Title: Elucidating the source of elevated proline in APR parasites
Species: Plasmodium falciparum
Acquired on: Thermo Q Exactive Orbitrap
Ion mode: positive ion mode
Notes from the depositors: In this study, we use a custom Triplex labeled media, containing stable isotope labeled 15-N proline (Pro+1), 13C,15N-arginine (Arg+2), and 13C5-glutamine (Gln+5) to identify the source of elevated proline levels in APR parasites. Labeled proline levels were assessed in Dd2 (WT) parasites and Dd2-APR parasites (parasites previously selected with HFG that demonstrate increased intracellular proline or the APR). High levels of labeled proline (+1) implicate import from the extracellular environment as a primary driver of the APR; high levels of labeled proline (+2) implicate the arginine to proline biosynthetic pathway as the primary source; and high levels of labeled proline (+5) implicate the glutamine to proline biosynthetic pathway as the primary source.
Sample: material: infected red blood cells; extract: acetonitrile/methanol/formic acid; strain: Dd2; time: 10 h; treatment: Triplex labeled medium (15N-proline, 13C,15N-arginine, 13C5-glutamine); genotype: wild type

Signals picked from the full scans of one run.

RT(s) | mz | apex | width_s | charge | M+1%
326 | 82.727 | 3.5e5 | 2 | - | -
326 | 385.120 | 3.1e5 | 14 | 1 | 25
326 | 82.390 | 1.9e5 | 5 | - | -
326 | 140.107 | 5.8e5 | 24 | 1 | 12
326 | 702.544 | 4.8e5 | 3 | 1 | 39
327 | 82.279 | 3.7e5 | 4 | - | -
327 | 700.529 | 2.2e5 | 4 | 1 | 49
327 | 603.536 | 7.2e5 | 5 | - | -
327 | 82.727 | 5.7e5 | 3 | - | -
327 | 601.520 | 4.4e5 | 5 | 1 | 52
327 | 82.838 | 2.5e5 | 4 | - | -
327 | 82.951 | 1.9e5 | 3 | - | -
328 | 79.835 | 5.1e5 | 5 | - | -
328 | 82.503 | 4.2e5 | 5 | - | -
328 | 605.552 | 3.8e5 | 5 | - | -
328 | 604.539 | 3.4e5 | 5 | - | -
328 | 298.347 | 8.7e5 | 7 | 1 | 25
329 | 732.555 | 1.3e6 | 6 | 1 | 45
329 | 91.054 | 2.2e5 | 2 | - | -
329 | 79.612 | 5.8e5 | 2 | - | -
329 | 577.521 | 1.4e6 | 6 | - | -
329 | 730.539 | 1.3e6 | 6 | 1 | 41
329 | 728.524 | 8.7e5 | 5 | - | -
329 | 388.129 | 2.0e5 | 14 | - | -
329 | 79.836 | 1.0e6 | 6 | - | -
329 | 726.508 | 2.7e5 | 7 | 1 | 48
330 | 79.948 | 4.2e5 | 6 | - | -
330 | 729.527 | 3.6e5 | 6 | - | -
330 | 214.101 | 2.1e5 | 3 | - | -
330 | 721.549 | 4.3e5 | 6 | - | -
330 | 79.724 | 3.1e5 | 6 | - | -
330 | 575.505 | 8.3e5 | 6 | 1 | 43
330 | 79.612 | 7.3e5 | 2 | - | -
330 | 578.524 | 5.6e5 | 6 | - | -
330 | 79.388 | 4.4e5 | 6 | - | -
330 | 573.489 | 4.3e5 | 5 | - | -
331 | 712.492 | 7.9e5 | 7 | - | -
331 | 703.512 | 4.1e5 | 6 | - | -
331 | 91.054 | 4.0e5 | 2 | - | -
331 | 736.491 | 3.6e5 | 7 | - | -
331 | 79.611 | 2.2e5 | 6 | - | -
331 | 79.500 | 2.1e5 | 5 | - | -
331 | 263.074 | 5.5e5 | 10 | 1 | 7
331 | 549.489 | 3.5e5 | 6 | - | -
332 | 700.493 | 7.1e5 | 5 | - | -
332 | 83.081 | 2.1e5 | 6 | - | -
332 | 76.722 | 2.0e5 | 5 | - | -
332 | 702.508 | 9.6e5 | 6 | - | -
332 | 688.493 | 1.3e6 | 5 | 1 | 43
332 | 91.054 | 4.8e5 | 2 | - | -
332 | 706.530 | 2.6e5 | 5 | - | -
333 | 686.477 | 9.3e5 | 5 | - | -
333 | 701.496 | 3.0e5 | 5 | - | -
333 | 361.274 | 2.3e5 | 7 | - | -
333 | 713.495 | 3.3e5 | 7 | - | -
333 | 687.480 | 3.8e5 | 5 | - | -
333 | 214.101 | 2.3e5 | 2 | - | -
334 | 662.477 | 6.6e5 | 5 | - | -
334 | 214.056 | 2.6e5 | 1 | - | -
334 | 599.321 | 2.1e5 | 4 | - | -
334 | 91.054 | 5.8e5 | 2 | - | -
334 | 676.492 | 4.2e5 | 5 | 1 | 43
334 | 110.020 | 1.3e6 | 4 | - | -
334 | 77.038 | 7.5e5 | 38 | - | -
334 | 76.073 | 1.9e5 | 5 | - | -
334 | 270.316 | 1.5e6 | 6 | 1 | 20
334 | 337.274 | 4.0e5 | 4 | - | -
335 | 664.493 | 2.7e5 | 4 | - | -
335 | 663.480 | 2.6e5 | 5 | - | -
335 | 214.101 | 2.1e5 | 2 | - | -
335 | 89.507 | 2.1e5 | 7 | - | -
335 | 619.187 | 3.5e5 | 12 | - | -
335 | 319.162 | 2.5e5 | 8 | - | -
335 | 214.010 | 2.2e5 | 3 | - | -
336 | 172.957 | 3.3e5 | 5 | - | -
336 | 328.322 | 5.7e5 | 6 | 1 | 27
336 | 632.172 | 7.2e5 | 10 | - | -
336 | 788.545 | 3.6e5 | 6 | - | -
336 | 758.570 | 3.6e5 | 3 | 1 | 36
336 | 756.554 | 2.6e5 | 3 | 1 | 41
336 | 760.586 | 2.6e5 | 3 | - | -
336 | 214.123 | 2.3e5 | 7 | - | -
336 | 313.274 | 2.3e5 | 5 | 1 | 21
336 | 110.020 | 1.3e6 | 4 | - | -
336 | 141.959 | 1.3e6 | 10 | - | -
336 | 321.144 | 3.7e5 | 5 | 1 | 13
337 | 186.222 | 7.7e5 | 6 | 1 | 15
337 | 299.162 | 7.6e5 | 4 | - | -
337 | 650.139 | 3.0e5 | 11 | - | -
337 | 142.004 | 2.7e5 | 29 | - | -
337 | 734.562 | 2.0e5 | 4 | - | -
337 | 730.539 | 7.4e5 | 4 | - | -
337 | 309.327 | 3.1e5 | 5 | 1 | 28
337 | 314.306 | 3.1e5 | 6 | 1 | 26
337 | 214.101 | 2.5e5 | 11 | - | -
337 | 256.300 | 2.2e5 | 6 | - | -
338 | 149.024 | 4.9e5 | 59 | - | -
338 | 684.165 | 4.5e5 | 24 | - | -
338 | 754.538 | 2.9e5 | 7 | - | -
338 | 733.558 | 7.9e5 | 4 | - | -
338 | 583.325 | 2.9e5 | 5 | 1 | 43
338 | 731.543 | 3.4e5 | 5 | - | -
338 | 633.177 | 3.1e5 | 10 | - | -
338 | 762.530 | 2.8e5 | 6 | 1 | 42
338 | 214.173 | 2.5e5 | 2 | - | -
338 | 657.205 | 2.8e5 | 12 | - | -
338 | 685.168 | 2.1e5 | 22 | - | -
339 | 581.310 | 3.3e5 | 5 | 1 | 24
339 | 626.370 | 2.8e5 | 5 | - | -
339 | 368.426 | 5.9e5 | 15 | - | -
340 | 615.185 | 8.7e5 | 11 | - | -
340 | 286.311 | 8.0e5 | 6 | 1 | 20
340 | 388.255 | 3.6e5 | 7 | - | -
340 | 214.057 | 2.4e5 | 4 | - | -
340 | 346.311 | 2.0e5 | 5 | - | -
340 | 494.813 | 3.3e5 | 2 | - | -
340 | 666.365 | 2.1e5 | 7 | 1 | 42
340 | 281.296 | 3.1e5 | 5 | - | -
340 | 734.148 | 2.2e5 | 7 | - | -
341 | 674.136 | 1.1e6 | 6 | 1 | 35
341 | 669.181 | 1.9e5 | 6 | - | -
341 | 356.353 | 2.2e5 | 6 | - | -
342 | 284.295 | 4.1e5 | 8 | - | -
342 | 330.337 | 5.9e5 | 7 | 1 | 24
343 | 272.295 | 4.4e5 | 7 | 1 | 22
343 | 316.322 | 4.0e5 | 7 | - | -
343 | 214.007 | 2.3e5 | 3 | - | -
344 | 282.280 | 3.0e5 | 6 | - | -
344 | 636.425 | 3.5e5 | 5 | 1 | 46
344 | 312.363 | 5.8e5 | 5 | 1 | 23
344 | 258.280 | 5.3e5 | 7 | - | -
344 | 319.161 | 2.5e5 | 6 | - | -
344 | 104.107 | 2.0e5 | 1 | - | -
345 | 214.124 | 2.1e5 | 7 | - | -
345 | 316.285 | 2.4e5 | 6 | 1 | 19
345 | 214.055 | 2.0e5 | 1 | - | -
345 | 634.409 | 4.5e5 | 5 | - | -
346 | 245.186 | 8.8e5 | 7 | - | -
346 | 651.146 | 3.5e5 | 13 | - | -
346 | 400.379 | 2.1e5 | 6 | 1 | 29
347 | 186.222 | 7.2e5 | 7 | 1 | 15
347 | 488.183 | 2.0e5 | 5 | - | -
348 | 284.332 | 1.5e6 | 5 | - | -
348 | 608.393 | 6.9e5 | 5 | 1 | 32
348 | 230.248 | 6.2e5 | 9 | - | -
348 | 509.161 | 6.0e5 | 5 | 1 | 26
348 | 430.390 | 5.8e5 | 17 | - | -
348 | 487.179 | 1.0e6 | 5 | - | -
348 | 285.335 | 2.8e5 | 5 | - | -
350 | 402.359 | 4.7e5 | 16 | 1 | 27
350 | 230.140 | 2.0e5 | 20 | - | -
350 | 188.153 | 2.6e5 | 5 | - | -
351 | 372.348 | 3.3e5 | 7 | 1 | 23
351 | 769.557 | 2.1e5 | 4 | 1 | 48
352 | 110.020 | 8.5e5 | 4 | - | -
352 | 558.320 | 4.1e5 | 3 | 1 | 31
352 | 746.571 | 9.6e5 | 4 | 1 | 47
352 | 138.996 | 5.2e5 | 5 | - | -
352 | 218.158 | 4.7e5 | 6 | - | -
352 | 768.553 | 4.3e5 | 4 | - | -
352 | 744.555 | 3.3e5 | 4 | 1 | 48
352 | 413.142 | 2.9e5 | 10 | 1 | 18
352 | 471.797 | 3.2e5 | 3 | 1 | 6
352 | 494.812 | 2.8e5 | 5 | - | -
352 | 123.965 | 2.0e5 | 13 | - | -
352 | 274.274 | 1.1e6 | 5 | 1 | 16
353 | 556.304 | 2.3e5 | 3 | - | -
353 | 299.306 | 2.2e5 | 7 | - | -
353 | 214.007 | 2.1e5 | 6 | - | -
353 | 530.289 | 9.1e5 | 4 | 1 | 29
353 | 277.090 | 8.0e5 | 8 | 1 | 12
353 | 214.124 | 2.0e5 | 5 | - | -
354 | 214.172 | 1.9e5 | 6 | - | -
355 | 228.098 | 3.1e5 | 5 | - | -
355 | 455.189 | 7.7e5 | 4 | 1 | 21
355 | 508.304 | 2.1e5 | 4 | 1 | 39
355 | 365.106 | 4.4e5 | 20 | 1 | 18
356 | 432.281 | 3.1e5 | 8 | 1 | 23
356 | 113.054 | 2.2e5 | 3 | - | -
356 | 251.083 | 2.6e5 | 6 | - | -
356 | 214.101 | 1.9e5 | 8 | - | -
356 | 353.353 | 1.2e6 | 5 | 1 | 23
356 | 229.272 | 3.6e5 | 4 | - | -
357 | 204.143 | 1.5e6 | 7 | 1 | 6
357 | 142.123 | 3.6e5 | 9 | 1 | 12
357 | 134.033 | 2.4e5 | 6 | - | -
357 | 173.108 | 8.2e5 | 5 | - | -
359 | 271.275 | 2.1e5 | 13 | 1 | 20
359 | 170.081 | 1.2e6 | 9 | - | -
359 | 112.051 | 9.0e5 | 2 | - | -
359 | 152.071 | 2.2e5 | 8 | - | -
360 | 80.948 | 2.8e5 | 40 | - | -
360 | 154.991 | 7.3e5 | 9 | - | -
360 | 98.512 | 1.6e6 | 8 | - | -
360 | 111.020 | 4.7e5 | 2 | - | -
360 | 89.507 | 2.8e5 | 2 | - | -
360 | 263.074 | 2.7e5 | 9 | 1 | 15
361 | 127.073 | 3.3e5 | 6 | - | -
362 | 189.124 | 7.4e5 | 7 | 1 | 9
363 | 369.385 | 2.6e5 | 9 | - | -
363 | 89.507 | 2.0e5 | 3 | - | -
364 | 250.178 | 3.9e5 | 32 | - | -
364 | 121.966 | 4.5e5 | 14 | - | -
365 | 266.173 | 2.0e5 | 31 | - | -
366 | 466.330 | 1.1e6 | 4 | 1 | 26
367 | 203.053 | 8.3e5 | 8 | - | -
367 | 159.969 | 1.4e6 | 5 | 1 | 3
367 | 138.996 | 1.4e6 | 3 | 1 | 4
367 | 113.964 | 1.2e6 | 3 | - | -
367 | 172.957 | 9.4e5 | 1 | - | -
367 | 139.988 | 7.7e5 | 7 | - | -
367 | 305.900 | 4.3e5 | 8 | - | -
367 | 287.889 | 4.1e5 | 9 | - | -
367 | 131.930 | 3.8e5 | 1 | - | -
367 | 328.916 | 3.6e5 | 10 | - | -
367 | 180.990 | 3.5e5 | 3 | - | -
367 | 103.956 | 3.5e5 | 23 | - | -
367 | 97.969 | 3.1e5 | 2 | - | -
367 | 89.507 | 3.0e5 | 2 | - | -
367 | 174.954 | 3.0e5 | 2 | - | -
367 | 186.981 | 2.6e5 | 2 | - | -
367 | 318.887 | 2.2e5 | 1 | - | -
367 | 131.975 | 2.2e5 | 3 | - | -
368 | 464.315 | 3.2e5 | 4 | - | -
368 | 528.310 | 2.3e5 | 4 | 1 | 30
368 | 502.294 | 5.2e5 | 5 | 1 | 25
368 | 304.155 | 2.9e5 | 17 | 1 | 32
369 | 476.308 | 3.4e5 | 6 | - | -
370 | 438.299 | 6.8e5 | 4 | 1 | 23
370 | 480.310 | 5.5e5 | 8 | 1 | 24
370 | 385.380 | 2.7e5 | 21 | - | -
371 | 141.959 | 1.4e6 | 4 | - | -
372 | 256.091 | 2.2e5 | 5 | - | -
372 | 100.112 | 2.1e5 | 27 | - | -
373 | 504.307 | 2.2e5 | 4 | 1 | 30
373 | 482.325 | 1.5e6 | 4 | 1 | 28
373 | 293.085 | 1.5e6 | 19 | 1 | 11
375 | 546.283 | 2.2e5 | 7 | 1 | 32
376 | 285.070 | 2.4e5 | 10 | - | -
376 | 134.045 | 2.3e5 | 11 | - | -
377 | 277.176 | 8.3e5 | 6 | - | -
377 | 526.315 | 4.5e5 | 5 | 1 | 27
377 | 476.276 | 2.7e5 | 4 | 1 | 27
377 | 124.087 | 1.2e6 | 17 | - | -
378 | 524.300 | 4.1e5 | 7 | - | -
378 | 468.346 | 2.0e5 | 3 | 1 | 28
378 | 165.114 | 2.8e5 | 17 | - | -
378 | 270.106 | 2.2e5 | 4 | 1 | 14
379 | 174.954 | 2.4e5 | 1 | - | -
380 | 124.087 | 1.2e6 | 4 | - | -
381 | 164.930 | 2.1e5 | 29 | - | -
382 | 760.586 | 4.2e5 | 4 | 1 | 49
382 | 365.106 | 4.2e5 | 7 | - | -
383 | 124.087 | 1.2e6 | 9 | - | -
383 | 101.071 | 1.2e6 | 12 | - | -
383 | 87.055 | 2.0e5 | 12 | - | -
383 | 520.334 | 3.4e5 | 5 | 1 | 26
384 | 114.066 | 7.8e5 | 4 | 1 | 5
384 | 74.096 | 6.3e5 | 17 | 1 | 9
384 | 223.989 | 3.9e5 | 7 | - | -
384 | 181.989 | 2.4e5 | 3 | - | -
384 | 180.990 | 3.4e5 | 3 | - | -
384 | 97.969 | 2.9e5 | 2 | - | -
385 | 110.020 | 1.5e6 | 3 | - | -
385 | 138.996 | 1.4e6 | 2 | 1 | 4
385 | 172.957 | 1.2e6 | 2 | 1 | 5
385 | 98.512 | 1.2e6 | 2 | - | -
385 | 113.964 | 9.4e5 | 2 | - | -
385 | 139.988 | 7.3e5 | 3 | 1 | 4
385 | 154.991 | 5.5e5 | 3 | - | -
385 | 131.930 | 3.6e5 | 2 | - | -
385 | 305.900 | 3.3e5 | 3 | - | -
385 | 287.889 | 3.0e5 | 2 | - | -
385 | 186.981 | 2.8e5 | 2 | - | -
385 | 328.916 | 2.8e5 | 3 | - | -
385 | 111.020 | 2.4e5 | 3 | - | -
385 | 318.887 | 2.1e5 | 2 | - | -
385 | 89.507 | 2.1e5 | 2 | - | -
385 | 139.964 | 2.0e5 | 2 | - | -
387 | 172.957 | 5.3e5 | 2 | - | -
387 | 131.930 | 2.1e5 | 1 | - | -
388 | 244.076 | 5.0e5 | 5 | 1 | 11
388 | 764.560 | 3.1e5 | 5 | 1 | 50
388 | 188.071 | 1.5e6 | 4 | 1 | 13
388 | 205.098 | 7.6e5 | 4 | 1 | 14
388 | 77.038 | 3.0e5 | 3 | - | -
389 | 752.560 | 7.5e5 | 3 | 1 | 47
389 | 772.622 | 2.8e5 | 4 | 1 | 50
390 | 770.606 | 4.5e5 | 4 | 1 | 43
390 | 86.951 | 3.1e5 | 2 | - | -
390 | 750.545 | 1.9e5 | 3 | 1 | 49
390 | 301.285 | 1.9e5 | 10 | - | -
390 | 276.102 | 4.7e5 | 6 | 1 | 13
390 | 738.545 | 3.1e5 | 5 | 1 | 49
390 | 768.591 | 9.1e5 | 4 | 1 | 53
391 | 86.951 | 3.2e5 | 5 | - | -
391 | 758.607 | 3.3e5 | 3 | 1 | 42
391 | 118.065 | 9.7e5 | 2 | - | -
391 | 742.576 | 1.4e6 | 5 | 1 | 46
392 | 740.560 | 4.8e5 | 5 | 1 | 43
393 | 87.399 | 9.0e5 | 5 | - | -
393 | 87.623 | 7.3e5 | 5 | - | -
393 | 87.510 | 4.2e5 | 5 | - | -
393 | 87.734 | 3.4e5 | 5 | - | -
393 | 87.397 | 2.4e5 | 5 | - | -
393 | 87.175 | 4.4e5 | 3 | - | -
393 | 77.038 | 2.7e5 | 2 | - | -
394 | 87.286 | 2.0e5 | 5 | - | -
394 | 426.358 | 1.1e6 | 4 | - | -
394 | 84.506 | 8.4e5 | 2 | - | -
394 | 305.900 | 2.7e5 | 3 | - | -
394 | 84.283 | 2.4e5 | 1 | - | -
394 | 77.038 | 2.2e5 | 2 | - | -
394 | 328.916 | 1.9e5 | 4 | - | -
394 | 86.065 | 3.4e5 | 5 | - | -
395 | 427.362 | 3.1e5 | 4 | - | -
395 | 777.612 | 2.2e5 | 5 | - | -
395 | 728.560 | 6.9e5 | 5 | 1 | 44
396 | 776.609 | 9.5e5 | 6 | - | -
396 | 770.571 | 1.2e6 | 7 | 1 | 51
396 | 84.731 | 7.6e5 | 6 | - | -
396 | 190.144 | 8.7e5 | 7 | 2 | 12
396 | 716.560 | 7.6e5 | 7 | 1 | 43
396 | 190.395 | 3.9e5 | 6 | - | -
396 | 714.544 | 3.8e5 | 5 | - | -
396 | 184.045 | 2.2e5 | 2 | - | -
396 | 185.077 | 1.6e6 | 10 | - | -
396 | 84.618 | 1.0e6 | 6 | - | -
396 | 84.396 | 1.0e6 | 3 | - | -
396 | 726.545 | 4.0e5 | 5 | 1 | 41
396 | 83.062 | 2.6e5 | 1 | - | -
397 | 84.283 | 7.5e5 | 6 | - | -
397 | 189.640 | 2.7e5 | 6 | - | -
397 | 77.038 | 2.2e5 | 1 | - | -
397 | 82.951 | 7.1e5 | 2 | - | -
398 | 764.601 | 7.5e5 | 6 | - | -
398 | 84.172 | 2.8e5 | 5 | - | -
398 | 77.038 | 2.0e5 | 2 | - | -
398 | 84.060 | 6.2e5 | 7 | - | -
398 | 718.575 | 4.2e5 | 7 | - | -
398 | 750.593 | 4.2e5 | 6 | 1 | 32
398 | 83.062 | 3.7e5 | 5 | - | -
398 | 712.529 | 2.2e5 | 3 | 1 | 23
398 | 84.059 | 2.0e5 | 7 | - | -
398 | 82.949 | 2.8e5 | 7 | - | -
398 | 186.078 | 2.6e5 | 7 | - | -
398 | 761.026 | 2.0e5 | 3 | - | -
399 | 742.539 | 1.1e6 | 8 | 1 | 48
399 | 81.505 | 7.9e5 | 6 | - | -
399 | 81.729 | 7.6e5 | 2 | - | -
399 | 98.984 | 2.6e5 | 3 | - | -
399 | 81.504 | 2.6e5 | 6 | - | -
399 | 183.137 | 2.2e5 | 6 | - | -
399 | 81.392 | 5.5e5 | 3 | - | -
399 | 81.616 | 4.2e5 | 7 | - | -
399 | 81.170 | 2.8e5 | 6 | - | -
399 | 704.559 | 2.6e5 | 7 | - | -
399 | 104.107 | 2.3e5 | 10 | - | -
399 | 81.729 | 7.4e5 | 4 | - | -
399 | 719.578 | 2.8e5 | 3 | - | -
399 | 77.038 | 2.5e5 | 1 | - | -
400 | 400.343 | 6.7e5 | 4 | 1 | 27
400 | 690.544 | 3.4e5 | 5 | - | -
400 | 81.728 | 2.2e5 | 7 | - | -
401 | 80.060 | 4.1e5 | 6 | - | -
401 | 81.393 | 1.4e6 | 1 | - | -
401 | 709.548 | 3.2e5 | 4 | - | -
401 | 702.508 | 2.8e5 | 5 | 1 | 48
401 | 78.614 | 2.7e5 | 2 | - | -
401 | 716.523 | 2.3e5 | 6 | - | -
401 | 141.959 | 1.4e6 | 2 | - | -
401 | 159.970 | 5.8e5 | 2 | - | -
401 | 138.996 | 4.8e5 | 3 | - | -
401 | 110.020 | 2.9e5 | 2 | - | -
401 | 113.964 | 2.3e5 | 3 | - | -
401 | 78.502 | 2.2e5 | 5 | - | -
401 | 98.512 | 2.0e5 | 1 | - | -
401 | 126.119 | 2.0e5 | 3 | - | -
402 | 120.081 | 6.8e5 | 5 | - | -
402 | 78.503 | 6.6e5 | 5 | - | -
402 | 157.110 | 3.6e5 | 3 | - | -
402 | 173.131 | 1.5e6 | 5 | - | -
402 | 166.087 | 6.9e5 | 5 | 1 | 7
402 | 768.553 | 6.0e5 | 7 | - | -
402 | 260.107 | 2.9e5 | 6 | - | -
402 | 109.092 | 2.0e5 | 4 | - | -
402 | 78.279 | 2.2e5 | 4 | - | -
402 | 184.986 | 2.1e5 | 3 | - | -
403 | 769.557 | 3.6e5 | 4 | - | -
403 | 752.521 | 3.5e5 | 3 | 1 | 51
403 | 77.038 | 3.1e5 | 4 | - | -
403 | 690.508 | 2.7e5 | 4 | 1 | 57
403 | 778.536 | 2.2e5 | 6 | 1 | 55
403 | 84.506 | 4.4e5 | 1 | - | -
403 | 740.521 | 2.7e5 | 4 | - | -
403 | 159.031 | 2.6e5 | 31 | - | -
403 | 727.509 | 2.5e5 | 5 | - | -
404 | 700.491 | 4.9e5 | 5 | 1 | 40
404 | 726.506 | 4.0e5 | 6 | - | -
404 | 714.506 | 2.7e5 | 3 | 1 | 36
